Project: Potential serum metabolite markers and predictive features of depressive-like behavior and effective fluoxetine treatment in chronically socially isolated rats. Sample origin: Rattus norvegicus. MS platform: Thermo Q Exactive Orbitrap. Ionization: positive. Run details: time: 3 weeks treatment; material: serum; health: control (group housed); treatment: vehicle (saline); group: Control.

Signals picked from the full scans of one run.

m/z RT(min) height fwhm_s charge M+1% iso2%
258.121 14.00 8.6e5 23 - - -
258.128 14.00 5.3e5 23 - - -
408.642 14.00 3.0e5 17 2 33 -
280.075 14.00 2.1e5 20 - - -
571.186 14.00 2.0e5 17 - - -
280.107 14.00 1.2e5 23 - - -
284.106 14.00 1.1e5 20 - - -
238.027 14.00 5.7e4 23 - - -
443.604 14.00 5.0e4 20 - - -
156.102 14.00 2.9e4 103 - - -
71.013 14.00 2.5e4 136 - - -
83.076 14.00 2.1e4 33 - - -
221.018 14.06 1.0e6 23 - - -
84.057 14.06 7.5e5 371 1 7 -
221.110 14.06 5.8e5 374 - - -
348.078 14.06 4.0e5 26 - - -
60.045 14.06 2.5e5 43 - - -
70.065 14.06 2.2e5 92 - - -
96.064 14.06 1.8e5 289 - - -
213.159 14.06 1.7e5 16 - - -
606.185 14.06 1.1e5 17 - - -
60.081 14.06 1.1e5 36 - - -
239.097 14.06 5.4e4 187 - - -
183.010 14.06 5.1e4 33 - - -
167.045 14.06 4.4e4 217 - - -
673.168 14.06 4.1e4 17 - - -
74.096 14.11 1.6e6 73 - - -
114.066 14.11 1.2e6 125 - - -
231.170 14.11 8.5e5 13 - - -
130.159 14.11 5.6e5 158 1 12 -
173.128 14.11 7.6e4 20 - - -
416.065 14.11 5.9e4 26 - - -
239.148 14.11 5.8e4 273 - - -
338.050 14.11 4.5e4 16 - - -
380.015 14.11 4.4e4 23 - - -
147.084 14.11 3.7e4 118 - - -
153.102 14.11 2.2e4 43 - - -
144.982 14.17 1.1e6 33 - - -
197.000 14.17 8.5e5 30 1 6 13
154.990 14.17 6.3e5 50 - - -
146.980 14.17 5.2e5 112 - - -
138.995 14.17 5.1e5 20 - - -
224.011 14.17 3.1e5 50 - - -
139.988 14.17 2.4e5 30 - - -
110.020 14.17 2.4e5 13 - - -
181.014 14.17 1.5e5 33 - - -
181.988 14.17 1.5e5 20 - - -
180.021 14.17 1.4e5 109 - - -
180.989 14.17 1.4e5 30 - - -
141.958 14.17 1.1e5 40 - - -
141.983 14.17 1.0e5 26 - - -
226.011 14.17 9.6e4 20 - - -
157.006 14.17 7.5e4 30 - - -
169.977 14.17 7.1e4 53 - - -
186.981 14.17 7.0e4 63 - - -
153.011 14.17 6.2e4 69 - - -
137.987 14.17 6.0e4 26 - - -
155.974 14.17 5.5e4 13 - - -
128.951 14.17 5.1e4 13 - - -
113.963 14.17 4.7e4 20 - - -
209.946 14.17 3.9e4 79 - - -
137.998 14.17 3.3e4 30 - - -
165.010 14.17 3.0e4 112 - - -
365.068 14.17 2.8e4 13 - - -
808.580 14.17 2.4e4 115 - - -
81.042 14.22 4.3e4 26 - - -
121.069 14.22 2.1e4 72 - - -
239.069 14.28 1.7e5 13 - - -
229.165 14.28 4.8e4 13 - - -
80.948 14.28 4.5e4 66 - - -
713.842 14.28 4.3e4 13 - - -
254.149 14.28 3.8e4 26 - - -
160.075 14.28 3.4e4 85 - - -
130.061 14.28 2.8e4 118 - - -
329.324 14.28 1.8e4 26 - - -
135.003 14.33 1.4e5 69 - - -
158.964 14.33 6.4e4 72 - - -
545.341 14.33 3.0e4 115 - - -
351.157 14.33 2.9e4 16 - - -
242.284 14.33 2.9e4 121 - - -
368.424 14.33 2.1e4 102 - - -
167.081 14.33 2.0e4 30 - - -
100.079 14.33 2.0e4 26 - - -
60.056 14.39 4.3e5 76 - - -
270.977 14.39 4.6e4 33 - - -
241.081 14.39 3.5e4 151 - - -
204.123 14.39 2.5e4 115 - - -
216.922 14.39 2.5e4 39 - - -
342.336 14.39 2.5e4 20 - - -
132.081 14.39 1.9e4 39 - - -
229.129 14.44 1.3e6 13 1 9 -
64.016 14.44 1.3e6 26 - - -
72.081 14.44 4.8e5 112 - - -
251.111 14.44 1.7e5 13 - - -
296.127 14.44 1.6e5 10 - - -
124.089 14.44 1.4e5 56 - - -
273.093 14.44 7.7e4 13 - - -
783.570 14.44 3.1e4 66 - - -
121.084 14.44 2.8e4 76 - - -
100.072 14.44 2.7e4 43 - - -
